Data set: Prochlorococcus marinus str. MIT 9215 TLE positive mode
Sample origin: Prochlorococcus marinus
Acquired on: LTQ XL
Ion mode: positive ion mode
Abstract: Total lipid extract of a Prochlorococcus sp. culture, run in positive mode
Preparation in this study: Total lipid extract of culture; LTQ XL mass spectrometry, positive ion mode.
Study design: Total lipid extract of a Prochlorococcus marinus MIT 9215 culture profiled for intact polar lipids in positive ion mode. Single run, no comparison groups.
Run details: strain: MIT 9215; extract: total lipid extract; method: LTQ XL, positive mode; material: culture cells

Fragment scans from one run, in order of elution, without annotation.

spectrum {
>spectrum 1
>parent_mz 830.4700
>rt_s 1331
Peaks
353.304|100%
619.674|81%
341.353|72%
617.553|61%
635.499|48%
339.278|45%
618.576|41%
636.525|35%
355.410|21%
637.479|20%
340.338|17%
354.354|16%
533.349|11%
515.342|10%
793.531|9%
775.537|8%
573.370|7%
337.292|7%
}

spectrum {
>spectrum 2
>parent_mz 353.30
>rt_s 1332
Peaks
279.245|100%
261.290|76%
149.061|38%
135.104|35%
163.127|28%
297.261|24%
109.135|19%
121.110|18%
111.032|17%
139.008|17%
195.120|16%
177.028|15%
191.148|14%
123.093|14%
179.060|10%
106.962|9%
165.159|8%
124.151|7%
}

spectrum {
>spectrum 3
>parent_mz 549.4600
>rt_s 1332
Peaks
237.232|100%
239.242|27%
219.263|22%
475.435|19%
293.312|11%
221.209|9%
265.318|7%
162.959|4%
313.330|4%
165.153|4%
209.220|4%
295.351|3%
297.293|3%
211.215|3%
275.315|3%
153.175|3%
159.170|2%
173.185|2%
}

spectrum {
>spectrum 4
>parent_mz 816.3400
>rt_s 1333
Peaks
339.320|100%
341.336|52%
605.586|52%
603.558|35%
621.511|35%
604.548|23%
622.519|21%
340.310|17%
623.481|12%
353.375|8%
515.334|8%
779.525|7%
327.382|7%
781.560|4%
761.493|4%
497.429|4%
644.480|3%
762.521|3%
}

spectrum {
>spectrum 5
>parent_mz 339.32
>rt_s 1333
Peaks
265.226|100%
247.250|60%
135.022|34%
121.057|25%
148.996|20%
94.957|16%
106.967|14%
163.083|12%
109.018|12%
123.058|12%
266.187|12%
111.026|9%
177.162|8%
151.014|7%
97.035|6%
321.270|6%
283.181|5%
153.020|5%
}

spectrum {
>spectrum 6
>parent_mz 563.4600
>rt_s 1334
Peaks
251.280|100%
239.135|60%
233.232|49%
307.308|28%
237.257|22%
489.549|20%
313.343|19%
163.200|13%
279.230|12%
221.250|9%
177.148|9%
223.078|7%
265.180|7%
219.180|6%
506.871|6%
191.207|5%
201.223|5%
165.156|4%
}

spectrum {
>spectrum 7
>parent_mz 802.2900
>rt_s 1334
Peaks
591.665|100%
353.375|87%
313.265|87%
609.503|19%
590.736|12%
734.416|12%
339.264|11%
608.624|10%
607.412|9%
589.570|9%
489.301|7%
767.443|7%
629.570|6%
325.328|6%
749.591|5%
529.268|5%
415.297|4%
547.369|4%
}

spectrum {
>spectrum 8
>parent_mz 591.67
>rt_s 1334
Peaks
313.352|100%
335.249|66%
517.362|47%
535.477|35%
261.289|30%
177.121|27%
515.444|26%
265.206|25%
239.094|18%
237.273|16%
233.006|15%
333.294|13%
311.301|13%
266.228|13%
332.270|10%
517.976|10%
275.704|9%
181.096|9%
}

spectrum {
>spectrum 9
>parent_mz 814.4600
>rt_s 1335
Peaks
339.327|100%
603.483|80%
621.512|63%
341.424|10%
515.367|9%
779.605|8%
620.861|6%
497.374|5%
785.538|5%
761.539|5%
559.339|5%
641.606|4%
337.361|4%
533.180|3%
265.313|3%
325.315|3%
797.504|3%
441.098|2%
}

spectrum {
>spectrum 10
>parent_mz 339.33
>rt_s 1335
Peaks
265.189|100%
135.058|25%
149.175|23%
108.995|22%
121.098|17%
95.051|13%
137.041|12%
163.054|10%
151.103|8%
125.116|8%
138.963|7%
195.212|5%
110.877|5%
283.206|5%
177.073|5%
123.065|4%
321.282|4%
184.969|4%
}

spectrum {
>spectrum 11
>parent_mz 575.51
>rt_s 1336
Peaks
265.318|100%
237.135|84%
321.303|21%
219.190|15%
293.326|8%
163.109|7%
303.349|7%
176.959|6%
539.657|5%
191.206|5%
483.495|4%
187.200|3%
295.222|3%
209.056|3%
165.034|3%
169.176|3%
291.258|2%
387.428|2%
}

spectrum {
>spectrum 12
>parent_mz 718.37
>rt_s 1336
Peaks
577.563|100%
576.555|52%
575.516|21%
503.346|10%
504.291|4%
699.227|2%
}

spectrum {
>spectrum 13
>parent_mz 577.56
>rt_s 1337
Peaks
265.259|100%
266.237|25%
321.388|25%
238.294|24%
237.244|21%
502.525|21%
239.195|18%
163.118|14%
219.176|11%
177.134|8%
191.150|5%
195.164|5%
267.265|5%
248.298|5%
223.105|5%
323.276|4%
165.110|4%
221.237|4%
}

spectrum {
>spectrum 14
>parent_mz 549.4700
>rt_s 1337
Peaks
237.293|100%
239.177|40%
219.205|34%
475.554|23%
293.300|11%
295.256|7%
163.034|7%
177.055|6%
221.184|6%
313.244|4%
251.305|3%
179.165|3%
173.040|3%
493.346|2%
}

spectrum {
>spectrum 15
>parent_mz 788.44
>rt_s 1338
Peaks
577.527|100%
339.264|64%
313.359|50%
595.365|44%
341.350|43%
311.358|30%
700.693|23%
615.471|18%
533.450|17%
699.835|11%
771.428|11%
515.426|7%
720.573|7%
753.689|6%
701.789|6%
770.398|5%
743.217|5%
441.347|5%
}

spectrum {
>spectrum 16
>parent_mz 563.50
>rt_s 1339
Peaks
251.279|100%
233.236|57%
239.215|38%
307.237|31%
237.264|16%
313.243|16%
163.077|14%
489.562|12%
221.268|11%
307.916|9%
295.160|9%
297.337|9%
219.061|9%
165.122|9%
293.219|6%
181.205|6%
487.475|5%
161.143|4%
}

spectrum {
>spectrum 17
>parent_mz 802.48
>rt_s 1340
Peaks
591.643|100%
353.303|96%
313.292|88%
590.698|22%
609.515|19%
608.790|15%
629.460|11%
734.654|11%
327.369|11%
489.393|7%
767.696|7%
785.520|7%
339.299|6%
325.335|6%
529.318|5%
607.888|5%
766.647|5%
589.599|4%
}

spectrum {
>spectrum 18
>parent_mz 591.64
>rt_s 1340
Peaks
335.234|100%
278.246|70%
488.452|46%
265.132|44%
351.660|31%
319.318|25%
311.373|22%
563.241|20%
255.193|18%
555.671|18%
201.135|17%
235.227|17%
517.528|14%
263.277|12%
289.329|12%
572.527|12%
165.169|11%
194.800|8%
}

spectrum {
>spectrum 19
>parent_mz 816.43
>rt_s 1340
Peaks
339.288|100%
605.545|45%
341.330|44%
603.533|36%
604.581|34%
622.541|33%
621.502|32%
340.317|27%
623.506|11%
515.297|9%
533.403|7%
353.370|6%
779.559|6%
559.344|5%
644.469|5%
780.571|5%
798.524|5%
785.567|5%
}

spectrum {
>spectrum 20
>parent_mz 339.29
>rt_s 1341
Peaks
265.305|100%
247.242|36%
135.131|34%
266.201|18%
109.010|15%
148.953|14%
121.145|12%
283.225|10%
95.020|8%
106.953|8%
123.044|7%
177.189|7%
111.070|6%
151.035|5%
137.094|5%
125.098|5%
181.182|4%
157.067|4%
}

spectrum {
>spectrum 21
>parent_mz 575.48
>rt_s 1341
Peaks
265.235|100%
237.211|83%
501.556|49%
247.297|24%
321.316|22%
219.216|20%
339.416|16%
163.167|12%
293.353|10%
303.300|9%
177.149|7%
195.139|7%
399.316|7%
191.186|6%
519.349|4%
233.256|4%
187.119|4%
173.068|3%
}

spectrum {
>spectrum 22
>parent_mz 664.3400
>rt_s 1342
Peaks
523.480|100%
607.355|63%
608.464|40%
551.290|24%
522.493|19%
552.391|14%
521.527|11%
495.277|2%
}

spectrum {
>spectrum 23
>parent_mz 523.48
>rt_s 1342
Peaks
211.128|100%
239.284|55%
165.214|24%
225.138|20%
212.125|20%
151.136|16%
238.176|14%
207.197|12%
237.275|9%
313.357|9%
150.091|8%
219.152|7%
295.292|4%
293.215|3%
198.016|3%
285.291|3%
298.927|3%
269.188|2%
}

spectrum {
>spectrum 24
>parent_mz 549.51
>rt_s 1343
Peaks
237.276|100%
239.215|27%
219.259|23%
475.577|19%
293.328|14%
265.201|9%
177.115|6%
221.268|5%
295.287|5%
165.085|5%
257.164|4%
152.966|4%
163.020|4%
474.361|3%
220.110|3%
313.289|3%
211.065|2%
}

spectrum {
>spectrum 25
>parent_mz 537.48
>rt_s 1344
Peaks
239.186|100%
225.151|31%
165.183|25%
238.239|22%
226.148|19%
151.043|12%
493.421|12%
519.520|10%
508.270|10%
149.033|10%
211.238|10%
206.876|8%
237.148|7%
293.297|6%
295.341|5%
276.250|5%
520.395|5%
283.174|3%
}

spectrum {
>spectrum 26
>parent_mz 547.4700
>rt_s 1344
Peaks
237.279|100%
219.162|16%
473.456|15%
293.278|15%
163.188|8%
175.175|7%
235.241|7%
177.142|6%
313.381|5%
491.474|5%
295.286|5%
455.710|5%
239.189|4%
217.244|4%
161.081|4%
291.314|3%
309.224|3%
}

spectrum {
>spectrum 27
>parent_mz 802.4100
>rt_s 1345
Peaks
591.618|100%
313.376|87%
590.534|74%
608.675|58%
629.515|42%
734.578|29%
748.707|22%
609.552|22%
589.549|19%
327.374|19%
311.258|18%
547.495|17%
766.399|17%
533.440|14%
607.707|13%
783.300|13%
767.547|12%
785.495|11%
}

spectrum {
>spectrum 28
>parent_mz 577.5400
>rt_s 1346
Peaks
265.244|100%
247.274|29%
237.155|21%
239.198|19%
266.321|17%
503.492|17%
238.177|16%
502.415|14%
219.237|13%
219.960|8%
165.128|7%
194.887|7%
190.889|6%
162.979|5%
339.366|4%
177.221|4%
200.964|3%
251.294|3%
}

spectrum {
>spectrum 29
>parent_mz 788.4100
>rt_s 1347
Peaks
577.517|100%
313.265|79%
339.321|75%
595.436|45%
311.272|37%
341.340|36%
533.409|29%
576.473|21%
615.481|17%
594.399|14%
340.416|8%
700.616|8%
632.567|7%
771.565|7%
753.513|7%
515.369|7%
489.368|6%
770.740|5%
}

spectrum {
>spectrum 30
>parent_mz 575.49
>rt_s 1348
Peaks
265.273|100%
237.237|82%
501.573|28%
247.189|21%
321.329|21%
162.984|10%
219.208|9%
339.359|7%
293.300|6%
465.470|5%
175.041|5%
251.221|4%
217.106|4%
322.087|4%
165.087|3%
295.217|3%
223.253|2%
340.306|2%
}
